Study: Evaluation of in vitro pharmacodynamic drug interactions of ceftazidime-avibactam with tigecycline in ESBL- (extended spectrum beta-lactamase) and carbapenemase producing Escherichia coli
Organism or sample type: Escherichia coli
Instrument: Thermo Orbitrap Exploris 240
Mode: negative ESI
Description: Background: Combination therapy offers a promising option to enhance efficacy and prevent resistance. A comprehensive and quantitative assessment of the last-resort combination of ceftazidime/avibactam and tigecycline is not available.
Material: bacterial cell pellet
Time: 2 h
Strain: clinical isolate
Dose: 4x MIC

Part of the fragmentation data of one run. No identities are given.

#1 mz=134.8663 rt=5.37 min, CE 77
42.9507	2
92.0256	2
134.8655	100

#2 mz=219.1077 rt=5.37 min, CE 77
84.1105	13
88.2886	11
96.5714	12
137.1048	100
210.8701	11

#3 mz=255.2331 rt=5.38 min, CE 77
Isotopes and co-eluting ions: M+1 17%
255.1406	1
255.2332	100

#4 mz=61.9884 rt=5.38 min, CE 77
45.9935	8
61.9885	100

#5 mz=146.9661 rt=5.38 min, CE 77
45.9936	4
61.9885	100

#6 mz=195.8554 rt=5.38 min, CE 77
61.9885	100
98.9659	2
99.8951	2
195.8551	3

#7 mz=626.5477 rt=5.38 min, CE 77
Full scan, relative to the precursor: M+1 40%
146.1260	87
167.5550	100

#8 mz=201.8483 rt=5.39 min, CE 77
59.0139	89
60.0174	11
61.9885	100
158.0374	9

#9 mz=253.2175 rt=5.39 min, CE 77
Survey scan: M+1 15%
209.1547	3
253.2176	100

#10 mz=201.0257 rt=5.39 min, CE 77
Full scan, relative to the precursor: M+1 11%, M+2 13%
59.0139	100
61.9886	5
157.0364	7
201.0256	5

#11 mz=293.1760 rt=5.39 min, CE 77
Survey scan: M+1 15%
71.0137	4
192.1168	7
218.0964	4
220.1471	53
221.1549	100
236.1054	58

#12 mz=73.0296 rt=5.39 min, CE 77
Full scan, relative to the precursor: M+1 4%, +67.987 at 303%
47.7796	4
73.0296	100

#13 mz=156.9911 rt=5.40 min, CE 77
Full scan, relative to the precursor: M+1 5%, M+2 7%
51.0123	9
59.0139	100
112.9224	12

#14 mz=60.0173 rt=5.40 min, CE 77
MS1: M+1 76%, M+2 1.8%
60.0173	100

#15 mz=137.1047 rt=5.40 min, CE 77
90.0958	1
137.1047	100

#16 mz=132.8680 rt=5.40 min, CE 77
54.4799	2
132.8681	100

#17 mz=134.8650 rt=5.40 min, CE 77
42.4570	2
44.2096	2
47.6470	2
50.3415	2
134.8656	100

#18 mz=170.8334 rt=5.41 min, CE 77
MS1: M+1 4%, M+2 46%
43.6482	3
46.2611	2
113.3735	2
138.9702	2
170.8334	100

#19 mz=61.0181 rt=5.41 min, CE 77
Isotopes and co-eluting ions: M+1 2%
61.0181	100

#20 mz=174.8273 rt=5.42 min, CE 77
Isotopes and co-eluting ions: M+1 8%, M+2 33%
51.9805	7
59.0138	8
103.9602	7
174.8286	100

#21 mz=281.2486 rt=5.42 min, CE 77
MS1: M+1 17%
163.2004	1
281.2486	100

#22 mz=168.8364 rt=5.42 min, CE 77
67.9593	3
81.9926	4
110.9293	4
168.8363	100

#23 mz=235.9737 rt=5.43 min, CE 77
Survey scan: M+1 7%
59.0139	100
132.9706	8
164.1135	9

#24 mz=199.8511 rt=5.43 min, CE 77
45.9936	3
61.9884	100
69.3557	2
69.6665	2
95.6937	2
142.3543	2

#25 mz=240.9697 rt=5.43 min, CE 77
59.0139	100
67.0619	10
197.1523	11

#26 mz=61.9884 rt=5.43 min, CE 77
45.9935	7
61.9885	100

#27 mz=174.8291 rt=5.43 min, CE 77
77.8748	9
94.3921	7
147.5876	7
174.8288	100

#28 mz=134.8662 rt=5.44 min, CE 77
47.9125	2
106.1011	2
134.8655	100

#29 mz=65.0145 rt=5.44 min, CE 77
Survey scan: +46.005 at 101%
41.5311	5
65.0146	100

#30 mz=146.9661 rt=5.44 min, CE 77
45.9935	4
61.9884	100

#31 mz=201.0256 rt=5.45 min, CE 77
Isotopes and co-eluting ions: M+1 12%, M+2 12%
59.0139	100
61.9884	5
157.0359	6
201.0262	8

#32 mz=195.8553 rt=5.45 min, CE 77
45.9936	3
61.9884	100
118.9179	2
159.1254	2
195.8558	2

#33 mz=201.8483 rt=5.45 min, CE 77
46.3314	5
59.0139	74
60.0172	6
61.9885	100
111.3874	5
126.2396	5
139.6062	5
153.4227	4

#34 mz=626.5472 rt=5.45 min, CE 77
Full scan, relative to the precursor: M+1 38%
202.4597	87
468.8917	96
473.7289	100

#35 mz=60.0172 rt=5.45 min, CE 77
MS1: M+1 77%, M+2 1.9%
59.0138	1
60.0173	100

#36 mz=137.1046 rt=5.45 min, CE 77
112.8520	1
119.0618	1
137.1047	100

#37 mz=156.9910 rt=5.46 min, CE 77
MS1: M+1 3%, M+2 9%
59.0139	100
95.0684	7
112.9231	10

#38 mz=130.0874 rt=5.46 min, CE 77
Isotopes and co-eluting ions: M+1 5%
57.8991	4
130.0875	100

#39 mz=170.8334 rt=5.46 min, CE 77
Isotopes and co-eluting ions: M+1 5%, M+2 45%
48.3213	2
73.4141	2
115.4224	2
170.8335	100

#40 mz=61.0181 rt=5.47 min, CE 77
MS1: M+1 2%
61.0181	100

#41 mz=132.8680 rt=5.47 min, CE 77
55.0060	2
98.1099	2
119.9020	2
132.8680	100

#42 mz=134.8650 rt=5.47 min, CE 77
46.1168	2
72.2795	2
77.5929	2
78.5564	2
96.0875	2
134.8656	100

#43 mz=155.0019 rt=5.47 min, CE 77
42.6702	90
82.9331	100
143.7364	92

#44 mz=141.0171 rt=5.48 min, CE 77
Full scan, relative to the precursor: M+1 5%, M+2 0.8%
59.0139	100

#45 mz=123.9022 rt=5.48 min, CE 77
52.8140	7
80.5455	7
83.0707	7
92.7626	9
102.8923	7
123.9022	100

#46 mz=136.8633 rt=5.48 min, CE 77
40.9292	4
48.0566	5
108.1097	6
136.8630	100

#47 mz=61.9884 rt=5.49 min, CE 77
45.9935	7
61.9884	100

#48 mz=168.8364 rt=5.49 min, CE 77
50.0084	3
55.1542	4
64.6789	4
74.8595	4
76.6844	4
79.6644	4
97.3929	4
133.6841	4
168.8365	100

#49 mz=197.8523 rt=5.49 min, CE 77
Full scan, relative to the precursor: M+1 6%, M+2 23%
45.9936	4
50.0147	1
55.0285	1
61.9884	100
197.8528	3

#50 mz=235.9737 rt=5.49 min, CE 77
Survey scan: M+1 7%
59.0139	100
74.5157	9
147.1121	9

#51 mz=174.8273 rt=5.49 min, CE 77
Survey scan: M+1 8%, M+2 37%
44.6464	6
51.7860	9
52.1445	8
92.7119	8
105.9707	8
173.1346	7
174.8285	100

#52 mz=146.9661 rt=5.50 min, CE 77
45.9935	4
61.9885	100

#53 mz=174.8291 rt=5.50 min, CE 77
41.0874	7
46.5534	6
53.6315	6
70.3844	6
153.5888	7
174.8286	100

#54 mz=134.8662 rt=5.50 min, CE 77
61.7278	2
63.1501	2
70.9961	2
87.3140	2
99.3359	2
134.8656	100

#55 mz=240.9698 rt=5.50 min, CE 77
53.7784	12
59.0140	100
59.9442	10
80.3856	11
85.1244	11
112.4650	13

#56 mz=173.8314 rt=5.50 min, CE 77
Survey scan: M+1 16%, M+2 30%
42.3141	55
71.6436	60
107.2397	47
112.3448	54
132.5347	54
173.8318	100

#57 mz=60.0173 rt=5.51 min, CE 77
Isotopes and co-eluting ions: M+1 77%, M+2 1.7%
60.0173	100

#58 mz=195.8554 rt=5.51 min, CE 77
45.9935	4
61.9885	100
62.5297	2
92.4597	1
109.6290	1
195.8561	4

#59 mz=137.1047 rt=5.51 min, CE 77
47.0146	1
93.0343	1
93.0460	2
137.1047	100

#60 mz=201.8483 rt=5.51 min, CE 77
59.0139	54
60.0173	5
61.9884	100
158.0369	4
